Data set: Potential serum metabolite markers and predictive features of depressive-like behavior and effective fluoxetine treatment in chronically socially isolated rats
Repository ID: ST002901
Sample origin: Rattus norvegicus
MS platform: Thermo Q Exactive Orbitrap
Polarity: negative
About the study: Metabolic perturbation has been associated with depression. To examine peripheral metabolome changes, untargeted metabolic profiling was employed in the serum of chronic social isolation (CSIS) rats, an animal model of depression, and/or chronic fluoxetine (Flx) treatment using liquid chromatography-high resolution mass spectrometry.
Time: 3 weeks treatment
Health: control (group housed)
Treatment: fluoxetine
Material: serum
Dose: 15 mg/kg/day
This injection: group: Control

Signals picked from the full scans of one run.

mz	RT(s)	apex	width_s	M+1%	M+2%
222.050	969	4.7e5	20	7	-
318.143	969	4.7e5	13	-	-
137.037	969	3.9e5	10	9	-
135.031	969	3.1e5	49	-	-
129.057	969	2.8e5	13	-	-
147.031	969	2.5e5	20	9	-
133.015	969	2.5e5	16	5	-
118.042	969	2.5e5	13	-	-
162.077	969	2.2e5	13	-	-
217.058	969	2.2e5	20	6	-
118.082	969	2.1e5	13	-	-
340.125	969	2.0e5	16	-	-
253.987	969	1.8e5	16	-	-
93.047	969	1.7e5	13	-	-
108.058	969	8.0e4	13	-	-
268.055	969	7.4e4	16	-	-
190.040	969	7.3e4	16	-	-
282.005	969	7.1e4	16	-	-
363.051	969	6.9e4	13	-	-
100.058	969	6.8e4	10	-	-
231.061	969	6.2e4	20	-	-
294.990	969	5.9e4	16	-	-
508.164	969	5.8e4	16	-	-
399.101	969	5.5e4	16	-	-
165.079	969	5.2e4	10	-	-
518.120	969	4.9e4	13	-	-
109.042	969	4.8e4	20	-	-
81.046	969	4.3e4	13	-	-
284.002	969	4.1e4	16	-	-
244.094	969	3.5e4	13	-	-
115.005	969	2.7e4	16	-	-
262.998	969	2.7e4	16	-	-
409.056	969	2.3e4	13	-	-
284.020	969	1.8e4	16	-	-
255.988	969	1.7e4	16	-	-
252.030	969	1.7e4	13	-	-
268.043	969	1.4e4	16	-	-
233.931	969	1.3e4	23	-	-
175.026	969	1.2e4	36	-	-
123.029	969	1.2e4	63	-	-
141.057	969	1.0e4	139	-	-
75.009	972	4.2e5	46	-	-
216.136	972	3.2e4	13	-	-
226.070	972	3.0e4	16	-	-
379.051	972	2.7e4	13	-	-
80.975	972	2.6e4	248	-	-
176.045	972	2.4e4	20	-	-
187.098	972	2.4e4	72	-	-
315.966	972	2.3e4	16	-	-
192.037	972	2.2e4	20	-	-
127.053	972	2.0e4	16	-	-
576.152	972	1.4e4	13	-	-
103.005	972	1.2e4	29	-	-
178.978	972	1.2e4	69	-	-
467.088	972	1.2e4	16	-	-
265.148	972	1.2e4	23	-	-
287.136	972	1.1e4	26	-	-
169.088	972	1.0e4	46	-	-
156.006	972	1.0e4	43	-	-
123.021	972	8.3e3	102	-	-
89.003	976	6.3e4	49	-	-
290.037	976	2.8e4	23	-	-
232.932	976	1.9e4	46	-	-
248.051	976	1.7e4	16	-	-
221.031	976	1.5e4	36	-	-
334.125	976	1.2e4	20	-	-
121.072	976	1.0e4	26	-	-
61.988	979	4.9e5	20	-	-
126.937	979	4.4e5	23	-	-
239.040	979	1.3e5	26	-	-
146.967	979	9.2e4	13	-	-
260.125	979	5.0e4	13	-	-
132.869	982	7.0e4	20	-	-
266.076	982	6.8e4	29	-	-
201.039	985	2.5e5	30	-	-
269.088	985	1.0e5	33	12	-
89.047	985	6.5e4	59	-	-
126.032	985	3.8e4	437	-	-
151.041	985	2.2e4	507	-	-
502.284	985	1.9e4	13	-	-
204.049	985	1.6e4	23	-	-
118.006	985	1.3e4	43	-	-
437.185	985	1.2e4	20	-	-
112.005	985	1.0e4	198	-	-
521.327	989	5.6e5	13	20	-
263.136	989	2.8e5	13	9	-
369.198	989	2.1e5	16	9	-
357.224	989	1.8e5	10	-	-
182.110	989	1.5e5	16	-	-
319.034	989	1.5e5	16	-	-
403.230	989	1.3e5	10	-	-
273.029	989	1.1e5	16	-	-
114.057	989	1.0e5	16	-	-
209.081	989	1.0e5	16	-	-
229.118	989	8.3e4	10	-	-
437.248	989	7.8e4	10	-	-
182.116	989	5.0e4	10	-	-
584.323	989	4.7e4	16	-	-
251.100	989	4.2e4	13	-	-
236.100	989	3.0e4	16	-	-
